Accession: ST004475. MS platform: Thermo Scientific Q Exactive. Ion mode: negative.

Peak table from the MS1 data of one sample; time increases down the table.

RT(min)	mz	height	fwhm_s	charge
2.68	268.801	8.1e4	8	-
2.68	228.026	5.7e4	19	-
2.68	303.233	5.2e4	31	-
2.68	191.859	3.7e4	3	-
2.69	234.976	1.7e5	30	-
2.69	218.006	6.4e4	23	-
2.69	242.042	6.0e4	14	-
2.69	270.798	5.4e4	9	-
2.69	183.992	4.2e4	30	-
2.70	157.037	2.3e5	10	-
2.71	126.905	3.9e5	4	-
2.71	179.038	1.8e5	15	-
2.71	187.861	1.1e5	21	-
2.71	160.843	7.3e4	7	-
2.71	198.892	4.5e4	11	-
2.71	200.889	3.4e4	8	-
2.72	119.947	3.1e5	18	-
2.72	121.944	9.5e4	17	-
2.72	83.001	5.6e4	7	-
2.72	88.998	5.4e4	4	-
2.72	132.918	4.6e4	4	-
2.72	120.988	4.0e4	18	-
2.72	177.040	3.5e4	18	-
2.73	141.071	3.0e5	6	-
2.73	189.858	6.8e4	21	-
2.74	140.994	2.3e5	11	-
2.75	169.087	1.2e5	183	-
2.75	159.879	3.7e4	20	-
2.76	91.029	4.6e4	11	-
2.77	140.963	3.2e5	15	-
2.77	127.001	2.4e5	24	-
2.77	111.020	2.1e5	41	-
2.77	219.077	7.6e4	16	-
2.77	134.815	6.0e4	24	-
2.77	155.010	4.8e4	8	-
2.77	241.156	3.5e4	23	-
2.77	187.042	3.5e4	6	-
2.78	122.025	7.2e4	34	-
2.78	132.819	5.7e4	25	-
2.78	176.002	3.6e4	6	-
